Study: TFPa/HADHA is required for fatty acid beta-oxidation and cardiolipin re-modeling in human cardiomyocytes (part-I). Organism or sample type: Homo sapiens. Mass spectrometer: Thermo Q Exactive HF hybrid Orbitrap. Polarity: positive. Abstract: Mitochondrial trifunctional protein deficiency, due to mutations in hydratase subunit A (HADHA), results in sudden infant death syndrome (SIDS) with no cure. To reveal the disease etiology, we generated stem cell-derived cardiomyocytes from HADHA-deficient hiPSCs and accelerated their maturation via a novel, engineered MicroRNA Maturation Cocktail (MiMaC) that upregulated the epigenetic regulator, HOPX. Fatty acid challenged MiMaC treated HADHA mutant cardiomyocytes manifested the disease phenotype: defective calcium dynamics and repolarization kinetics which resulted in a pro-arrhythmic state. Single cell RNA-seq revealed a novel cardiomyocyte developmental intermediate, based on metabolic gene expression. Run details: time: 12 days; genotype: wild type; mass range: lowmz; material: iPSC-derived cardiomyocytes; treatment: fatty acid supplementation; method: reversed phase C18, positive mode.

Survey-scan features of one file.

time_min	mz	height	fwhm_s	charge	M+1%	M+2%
5.61	179.645	7.6e5	4	-	-	-
5.61	304.214	4.4e5	3	-	-	-
5.61	759.573	4.1e5	9	-	-	-
5.61	179.896	3.7e5	3	-	-	-
5.61	829.679	1.8e6	4	1	50	15
5.61	192.141	1.7e6	3	-	-	-
5.61	179.640	1.3e6	4	-	-	-
5.61	192.386	1.3e6	4	-	-	-
5.61	627.535	1.2e6	4	1	49	-
5.61	862.632	8.3e5	5	1	49	-
5.61	192.391	7.7e5	4	-	-	-
5.61	803.664	7.4e5	4	1	52	-
5.61	764.561	6.9e5	4	1	63	-
5.61	179.891	6.1e5	3	-	-	-
5.61	855.658	5.3e5	3	1	26	-
5.61	167.034	4.0e5	2	-	-	-
5.61	785.652	2.6e5	2	-	-	-
5.61	582.509	1.8e5	4	-	-	-
5.62	192.642	1.8e5	3	-	-	-
5.63	603.535	3.2e5	2	-	-	-
5.63	170.096	2.7e5	2	-	-	-
5.63	242.121	2.4e5	12	-	-	-
5.64	199.152	2.7e5	5	-	-	-
5.64	199.157	2.0e5	4	-	-	-
5.65	790.533	1.6e6	5	-	-	-
5.65	233.112	4.1e5	2	-	-	-
5.65	216.095	7.1e5	8	-	-	-
5.65	152.047	2.5e5	6	-	-	-
5.66	812.522	2.6e5	3	-	-	-
5.66	186.144	1.4e6	4	-	-	-
5.66	766.535	9.5e5	6	-	-	-
5.66	186.149	8.8e5	4	-	-	-
5.66	186.395	6.4e5	4	-	-	-
5.66	818.603	5.3e5	2	1	51	-
5.66	658.541	4.6e5	3	1	47	-
5.66	436.342	3.8e5	4	-	-	-
5.66	186.140	2.9e5	6	-	-	-
5.66	657.582	2.6e5	2	-	-	-
5.66	742.539	1.7e5	2	-	-	-
5.67	186.400	4.2e5	4	-	-	-
5.67	125.107	3.5e5	4	-	-	-
5.67	212.074	3.1e5	8	-	-	-
5.67	888.648	2.8e5	3	-	-	-
5.68	209.081	6.5e5	10	-	-	-
5.69	767.539	4.3e5	6	-	-	-
5.69	381.283	2.1e5	10	-	-	-
5.69	834.598	1.8e6	5	1	51	-
5.69	581.573	2.8e5	4	-	-	-
5.69	810.681	2.5e5	2	-	-	-
5.70	836.616	1.7e6	4	1	51	-
5.70	180.144	1.4e6	4	-	-	-
5.70	180.149	8.5e5	4	-	-	-
5.70	559.517	6.9e5	4	1	51	-
5.70	198.648	6.7e5	4	-	-	-
5.70	180.395	6.3e5	4	-	-	-
5.70	610.624	4.3e5	4	-	-	-
5.70	198.899	3.7e5	4	-	-	-
5.70	180.400	3.5e5	5	-	-	-
5.71	582.594	1.5e6	4	-	-	-
5.71	203.150	9.9e5	5	-	-	-
5.71	626.646	9.6e5	4	-	-	-
5.71	203.157	6.0e5	5	-	-	-
5.71	198.654	5.1e5	3	-	-	-
5.71	203.401	5.0e5	4	-	-	-
5.71	186.136	3.2e5	4	-	-	-
5.71	138.091	3.1e5	4	-	-	-
5.71	134.381	4.0e5	4	-	-	-
5.71	829.678	4.0e5	4	-	-	-
5.73	134.384	2.5e5	5	-	-	-
5.73	532.440	2.1e6	7	1	32	-
5.73	540.535	6.8e5	4	-	-	-
5.73	583.597	5.4e5	4	-	-	-
5.73	203.407	3.5e5	5	-	-	-
5.73	640.663	3.3e5	4	-	-	-
5.73	611.540	3.2e5	3	-	-	-
5.73	603.534	1.8e5	3	-	-	-
5.74	776.559	1.9e6	4	1	41	-
5.74	188.136	1.3e6	4	-	-	-
5.74	515.412	7.9e5	5	1	29	-
5.74	188.142	7.4e5	4	-	-	-
5.74	209.081	6.7e5	2	-	-	-
5.74	188.387	5.4e5	4	-	-	-
5.74	816.629	4.7e5	5	-	-	-
5.74	808.622	4.7e5	2	-	-	-
5.74	188.392	3.8e5	4	-	-	-
5.74	192.648	3.7e5	2	-	-	-
5.74	512.314	1.7e5	3	-	-	-
5.75	186.648	2.1e6	4	2	12	-
5.75	186.653	1.3e6	4	-	-	-
5.75	186.899	1.0e6	4	-	-	-
5.75	186.904	5.9e5	4	-	-	-
5.75	759.572	3.6e5	2	-	-	-
5.75	393.290	3.3e5	4	-	-	-
5.75	800.616	4.3e5	5	-	-	-
5.76	214.105	3.3e5	12	-	-	-
5.77	214.102	1.1e6	6	-	-	-
5.77	138.091	2.8e5	7	-	-	-
5.78	792.590	6.0e5	6	1	45	-
5.78	381.283	3.0e5	8	-	-	-
5.78	841.641	2.9e5	2	-	-	-
5.78	784.622	1.7e5	2	-	-	-
5.79	800.557	1.0e6	4	1	48	-
5.79	436.342	6.5e5	9	-	-	-
5.79	864.573	5.3e5	5	1	56	-
5.79	258.098	2.4e5	3	-	-	-
5.79	279.177	2.1e5	6	-	-	-
5.80	634.540	9.5e5	4	1	41	-
5.80	159.030	5.3e5	4	-	-	-
5.80	350.254	2.3e5	3	-	-	-
5.80	493.408	1.7e5	12	-	-	-
5.80	413.266	4.4e5	6	-	-	-
5.80	639.496	3.1e5	4	1	57	-
5.81	131.162	2.1e6	30	-	-	-
5.81	301.141	1.8e6	7	1	23	-
5.81	732.589	5.3e5	5	-	-	-
5.81	166.098	3.1e5	8	-	-	-
5.81	808.582	2.2e5	2	1	38	-
5.82	236.168	7.2e5	15	-	-	-
5.82	698.510	4.9e5	4	1	54	-
5.82	847.690	3.3e5	5	1	83	-
5.83	1126.045	1.1e6	3	1	95	43
5.83	639.640	1.1e6	4	1	58	-
5.83	756.582	7.1e5	5	1	27	-
5.83	653.656	5.1e5	5	1	63	-
5.83	722.529	4.6e5	3	-	-	-
5.83	200.074	4.2e5	11	-	-	-
5.83	199.152	3.8e5	5	-	-	-
5.83	188.055	3.5e5	8	-	-	-
5.83	590.491	3.0e5	3	-	-	-
5.83	199.157	2.4e5	4	-	-	-
5.83	371.241	2.4e5	4	-	-	-
5.83	187.636	2.1e5	3	-	-	-
5.83	199.403	2.0e5	4	-	-	-
5.83	138.131	1.8e5	4	-	-	-
5.83	685.436	1.6e6	4	1	44	15
5.83	736.543	1.2e6	3	1	56	19
5.83	707.491	9.5e5	4	-	-	-
5.83	596.572	7.8e5	4	1	38	-
5.83	492.405	5.7e5	14	-	-	-
5.83	777.560	5.3e5	3	-	-	-
5.83	165.860	2.6e5	4	-	-	-
5.83	1104.062	2.2e5	2	-	-	-
5.83	611.585	2.1e5	3	-	-	-
5.83	338.233	2.1e5	4	-	-	-
5.83	170.117	1.9e5	5	-	-	-
5.83	848.504	1.8e5	3	-	-	-
5.83	701.410	1.6e5	3	-	-	-
5.84	214.080	1.3e6	4	-	-	-
5.84	325.220	5.1e5	8	-	-	-
5.84	233.112	4.3e5	5	-	-	-
5.84	124.087	3.5e5	11	-	-	-
5.84	142.004	2.5e5	2	-	-	-
5.84	214.109	2.1e5	4	-	-	-
5.84	437.345	1.7e5	3	-	-	-
5.84	323.197	1.7e5	4	-	-	-
5.85	144.138	1.7e5	3	-	-	-
5.85	540.535	9.7e5	4	1	44	-
5.85	746.507	5.2e5	3	-	-	-
5.85	536.531	5.0e5	4	-	-	-
5.85	352.248	4.5e5	7	-	-	-
5.85	683.490	2.5e5	3	-	-	-
5.86	228.105	3.5e5	10	-	-	-
5.86	447.347	2.2e5	7	-	-	-
5.87	550.629	2.0e6	4	1	39	-
5.87	794.568	2.0e6	4	1	46	-
5.87	860.615	1.0e6	3	1	40	-
5.87	792.552	8.3e5	3	1	42	-
5.87	367.267	7.5e5	16	-	-	-
5.87	393.290	4.2e5	2	-	-	-
5.87	608.525	3.6e5	2	-	-	-
5.87	242.121	3.1e5	7	-	-	-
5.87	808.622	3.1e5	7	1	33	-
5.87	804.590	2.3e5	2	-	-	-
5.87	464.373	2.1e5	6	-	-	-
5.87	419.315	2.0e5	5	-	-	-
5.87	317.115	1.8e5	6	-	-	-
5.87	758.605	9.0e5	4	-	-	-
5.87	175.633	5.1e5	5	-	-	-
5.87	781.621	5.0e5	7	-	-	-
5.87	834.599	4.0e5	3	-	-	-
5.87	175.637	3.6e5	5	-	-	-
5.87	561.524	2.7e5	2	-	-	-
5.87	175.884	2.4e5	3	-	-	-
5.87	151.028	2.0e5	3	-	-	-
5.89	187.058	3.2e5	8	-	-	-
5.89	740.559	2.8e5	2	1	31	-
5.90	678.543	6.6e5	4	-	-	-
5.90	209.654	4.3e5	5	-	-	-
5.90	788.660	3.0e5	3	-	-	-
5.90	209.660	2.9e5	5	-	-	-
5.90	209.905	2.7e5	3	-	-	-
5.90	214.102	8.4e5	3	-	-	-
5.92	189.906	5.2e5	4	-	-	-
5.92	727.962	2.3e5	3	-	-	-
5.92	188.136	2.0e6	4	2	12	-
5.92	188.142	1.2e6	4	-	-	-
5.92	188.387	9.2e5	4	-	-	-
5.92	732.591	6.6e5	3	1	50	-
5.92	188.392	5.7e5	3	-	-	-
5.92	611.539	5.0e5	4	1	61	-
